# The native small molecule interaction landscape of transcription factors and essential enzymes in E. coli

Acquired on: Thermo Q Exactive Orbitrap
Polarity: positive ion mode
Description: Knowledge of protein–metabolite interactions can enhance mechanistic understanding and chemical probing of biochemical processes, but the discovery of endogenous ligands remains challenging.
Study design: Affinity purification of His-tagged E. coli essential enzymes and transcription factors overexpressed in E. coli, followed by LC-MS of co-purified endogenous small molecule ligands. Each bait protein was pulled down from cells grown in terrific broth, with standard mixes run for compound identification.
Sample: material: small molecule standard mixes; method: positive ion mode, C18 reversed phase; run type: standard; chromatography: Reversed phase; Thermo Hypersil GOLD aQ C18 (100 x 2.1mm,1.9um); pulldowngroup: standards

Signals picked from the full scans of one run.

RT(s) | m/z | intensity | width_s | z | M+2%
337 | 473.346 | 1.5e5 | 9 | - | -
337 | 327.272 | 1.4e5 | 57 | - | -
337 | 688.522 | 1.3e5 | 12 | 1 | -
337 | 517.372 | 8.4e4 | 12 | - | -
337 | 732.548 | 7.0e4 | 12 | - | -
337 | 407.337 | 6.8e4 | 15 | - | -
337 | 326.379 | 6.1e4 | 11 | - | -
337 | 561.398 | 5.8e4 | 12 | - | -
337 | 451.363 | 4.5e4 | 13 | - | -
337 | 605.424 | 3.9e4 | 10 | - | -
337 | 285.224 | 3.6e4 | 14 | - | -
337 | 776.575 | 3.2e4 | 10 | - | -
337 | 505.189 | 3.1e4 | 9 | - | -
337 | 297.132 | 2.1e4 | 18 | - | -
339 | 281.248 | 1.6e5 | 97 | 1 | -
339 | 393.299 | 6.4e4 | 12 | - | -
339 | 281.295 | 5.6e4 | 15 | - | -
339 | 254.248 | 3.8e4 | 23 | - | -
339 | 343.284 | 3.4e4 | 62 | - | -
339 | 399.274 | 3.2e4 | 17 | - | -
339 | 349.236 | 3.0e4 | 31 | - | -
339 | 365.305 | 2.7e4 | 35 | - | -
339 | 247.206 | 2.5e4 | 11 | - | -
340 | 243.174 | 3.0e4 | 30 | - | -
340 | 289.274 | 2.3e4 | 11 | - | -
341 | 428.338 | 1.5e5 | 6 | 1 | -
341 | 346.332 | 1.3e5 | 10 | 1 | -
341 | 336.327 | 7.3e4 | 11 | - | -
341 | 328.275 | 2.9e4 | 50 | - | -
341 | 193.970 | 2.1e4 | 17 | - | -
341 | 199.097 | 2.0e4 | 9 | - | -
342 | 297.242 | 1.4e5 | 43 | - | -
342 | 275.259 | 1.3e5 | 6 | - | -
342 | 328.191 | 8.5e4 | 4 | - | -
342 | 301.216 | 5.8e4 | 11 | - | -
342 | 289.252 | 3.3e4 | 25 | - | -
342 | 364.314 | 2.7e4 | 11 | - | -
342 | 463.342 | 2.6e4 | 6 | - | -
342 | 319.300 | 2.6e4 | 7 | - | -
342 | 354.337 | 2.4e4 | 8 | - | -
343 | 341.267 | 1.1e5 | 15 | - | -
343 | 242.248 | 1.1e5 | 7 | - | -
343 | 286.275 | 8.3e4 | 5 | - | -
343 | 319.285 | 7.5e4 | 8 | - | -
343 | 413.290 | 6.1e4 | 15 | - | -
343 | 352.321 | 4.3e4 | 8 | - | -
343 | 336.311 | 3.4e4 | 4 | - | -
343 | 453.283 | 3.3e4 | 12 | - | -
343 | 377.305 | 3.1e4 | 27 | - | -
343 | 213.147 | 2.3e4 | 8 | - | -
343 | 223.096 | 2.0e4 | 5 | - | -
344 | 450.322 | 1.5e5 | 12 | - | -
344 | 422.290 | 1.0e5 | 5 | 1 | -
344 | 335.294 | 3.3e4 | 69 | - | -
344 | 393.337 | 2.6e4 | 7 | - | -
345 | 425.288 | 1.8e5 | 6 | - | -
345 | 309.241 | 5.7e4 | 35 | - | -
345 | 298.274 | 3.7e4 | 31 | - | -
345 | 279.094 | 2.5e4 | 63 | - | -
345 | 211.095 | 2.3e4 | 54 | - | -
345 | 295.116 | 2.1e4 | 19 | - | -
345 | 311.147 | 2.1e4 | 37 | - | -
346 | 420.333 | 1.4e5 | 4 | 1 | -
346 | 171.138 | 1.2e5 | 11 | - | -
346 | 286.311 | 8.6e4 | 12 | - | -
346 | 403.306 | 6.3e4 | 70 | - | -
346 | 270.251 | 2.9e4 | 19 | - | -
346 | 283.247 | 2.6e4 | 21 | - | -
346 | 233.190 | 2.3e4 | 6 | - | -
347 | 682.364 | 1.8e5 | 5 | 1 | -
347 | 668.348 | 1.3e5 | 5 | - | -
347 | 737.231 | 9.8e4 | 5 | - | -
347 | 695.359 | 6.2e4 | 4 | - | -
347 | 215.089 | 3.0e4 | 88 | - | -
347 | 299.241 | 2.7e4 | 62 | - | -
347 | 299.295 | 2.7e4 | 71 | - | -
347 | 443.299 | 2.2e4 | 17 | - | -
348 | 355.070 | 2.0e5 | 8 | 1 | -
348 | 322.265 | 9.0e4 | 58 | - | -
348 | 361.254 | 4.4e4 | 54 | - | -
348 | 407.315 | 3.7e4 | 34 | - | -
348 | 197.081 | 3.0e4 | 75 | - | -
348 | 209.078 | 2.3e4 | 30 | - | -
348 | 465.356 | 2.3e4 | 11 | - | -
350 | 263.237 | 9.8e4 | 92 | - | -
350 | 896.480 | 8.8e4 | 4 | 1 | -
350 | 256.300 | 6.3e4 | 40 | - | -
350 | 257.190 | 2.9e4 | 13 | - | -
350 | 291.158 | 2.3e4 | 11 | - | -
351 | 315.253 | 2.1e5 | 7 | - | -
351 | 337.235 | 1.2e5 | 13 | - | -
351 | 419.235 | 9.7e4 | 13 | - | -
351 | 371.228 | 5.9e4 | 13 | - | -
351 | 259.191 | 4.3e4 | 15 | - | -
351 | 273.206 | 3.2e4 | 7 | - | -
351 | 290.160 | 2.6e4 | 76 | - | -
351 | 405.285 | 2.5e4 | 19 | - | -
352 | 280.264 | 2.1e5 | 13 | 1 | -
352 | 497.280 | 1.4e5 | 13 | 1 | -
352 | 270.279 | 1.2e5 | 7 | - | -
352 | 237.222 | 1.0e5 | 44 | - | -
352 | 283.175 | 1.0e5 | 12 | - | -
352 | 381.280 | 1.0e5 | 91 | 1 | -
352 | 746.563 | 9.2e4 | 11 | 1 | -
352 | 339.251 | 6.1e4 | 18 | - | -
352 | 365.269 | 4.2e4 | 28 | - | -
352 | 492.324 | 3.8e4 | 9 | - | -
352 | 415.254 | 3.8e4 | 7 | - | -
352 | 219.211 | 3.5e4 | 52 | - | -
352 | 272.258 | 3.2e4 | 5 | - | -
353 | 394.353 | 2.5e5 | 10 | - | -
353 | 355.282 | 2.2e5 | 13 | 1 | -
353 | 702.537 | 1.8e5 | 10 | 1 | -
353 | 377.326 | 1.8e5 | 12 | 1 | -
353 | 531.387 | 1.7e5 | 10 | 1 | -
353 | 239.149 | 1.5e5 | 31 | - | -
353 | 421.353 | 1.3e5 | 11 | - | -
353 | 311.256 | 1.2e5 | 17 | - | -
353 | 465.379 | 8.6e4 | 9 | - | -
353 | 619.439 | 7.5e4 | 9 | - | -
353 | 271.206 | 4.9e4 | 15 | - | -
353 | 790.590 | 4.4e4 | 7 | - | -
353 | 245.226 | 4.0e4 | 95 | - | -
353 | 509.405 | 3.9e4 | 9 | - | -
353 | 299.201 | 3.7e4 | 24 | - | -
353 | 553.431 | 3.4e4 | 7 | - | -
353 | 193.131 | 3.4e4 | 13 | - | -
353 | 419.301 | 3.3e4 | 43 | - | -
353 | 179.071 | 2.7e4 | 25 | - | -
354 | 575.413 | 1.1e5 | 9 | 1 | -
354 | 789.720 | 8.4e4 | 4 | - | -
354 | 350.327 | 6.4e4 | 10 | - | -
354 | 327.202 | 6.2e4 | 13 | - | -
354 | 395.865 | 5.7e4 | 4 | - | -
354 | 333.300 | 5.4e4 | 14 | - | -
354 | 253.253 | 5.0e4 | 169 | - | -
355 | 242.284 | 5.9e4 | 12 | - | -
355 | 251.237 | 5.0e4 | 108 | - | -
355 | 354.337 | 3.9e4 | 4 | - | -
355 | 309.132 | 2.5e4 | 58 | - | -
355 | 249.258 | 2.2e4 | 17 | - | -
356 | 338.342 | 2.5e5 | 8 | 1 | -
356 | 300.290 | 2.5e5 | 5 | 1 | -
356 | 356.352 | 7.2e4 | 15 | - | -
356 | 311.166 | 3.2e4 | 19 | - | -
357 | 341.316 | 4.0e4 | 4 | - | -
357 | 287.237 | 3.5e4 | 15 | - | -
357 | 313.256 | 3.0e4 | 60 | - | -
357 | 305.158 | 2.5e4 | 77 | - | -
357 | 416.215 | 2.4e4 | 56 | - | -
358 | 300.061 | 2.4e5 | 5 | - | -
358 | 313.078 | 2.3e5 | 7 | - | -
358 | 225.043 | 1.9e5 | 9 | - | -
358 | 298.082 | 1.8e5 | 5 | - | -
358 | 301.059 | 1.7e5 | 7 | - | -
358 | 312.290 | 1.1e5 | 5 | - | -
358 | 241.038 | 9.6e4 | 9 | - | -
358 | 404.159 | 9.1e4 | 5 | - | -
358 | 239.059 | 8.2e4 | 9 | - | -
358 | 227.022 | 7.2e4 | 8 | - | -
358 | 282.050 | 6.6e4 | 4 | - | -
358 | 429.089 | 5.2e4 | 15 | - | -
358 | 239.076 | 5.0e4 | 12 | - | -
358 | 314.077 | 4.8e4 | 4 | - | -
358 | 224.063 | 4.5e4 | 13 | - | -
358 | 225.061 | 4.1e4 | 5 | - | -
359 | 445.120 | 1.7e5 | 9 | 1 | 21
359 | 278.246 | 1.6e5 | 5 | - | -
359 | 311.098 | 3.1e4 | 12 | - | -
359 | 269.284 | 2.6e4 | 36 | - | -
359 | 183.174 | 2.4e4 | 10 | - | -
360 | 353.341 | 1.7e5 | 9 | - | -
360 | 335.256 | 5.5e4 | 101 | - | -
360 | 375.324 | 5.0e4 | 20 | - | -
361 | 344.316 | 8.6e4 | 12 | - | -
361 | 427.305 | 5.7e4 | 30 | - | -
361 | 310.238 | 2.7e4 | 16 | - | -
363 | 353.287 | 9.7e4 | 33 | - | -
363 | 445.278 | 3.1e4 | 14 | - | -
363 | 193.083 | 3.1e4 | 5 | - | -
363 | 268.155 | 3.0e4 | 84 | - | -
364 | 381.206 | 2.0e5 | 8 | - | -
364 | 433.332 | 5.9e4 | 21 | - | -
364 | 415.321 | 4.6e4 | 18 | - | -
364 | 473.325 | 4.2e4 | 4 | - | -
364 | 285.221 | 3.5e4 | 4 | - | -
365 | 405.335 | 6.5e4 | 17 | - | -
365 | 970.553 | 5.8e4 | 4 | - | -
365 | 347.183 | 2.8e4 | 9 | - | -
366 | 297.261 | 8.8e4 | 54 | - | -
366 | 336.326 | 3.3e4 | 6 | - | -
367 | 299.306 | 1.3e5 | 15 | - | -
367 | 270.279 | 1.3e5 | 15 | - | -
367 | 545.403 | 9.8e4 | 10 | 1 | -
367 | 435.345 | 6.8e4 | 16 | - | -
367 | 389.326 | 4.6e4 | 14 | - | -
367 | 396.299 | 4.2e4 | 50 | - | -
367 | 290.926 | 2.9e4 | 39 | - | -
368 | 628.500 | 2.7e5 | 10 | 1 | -
368 | 672.526 | 1.8e5 | 11 | 1 | -
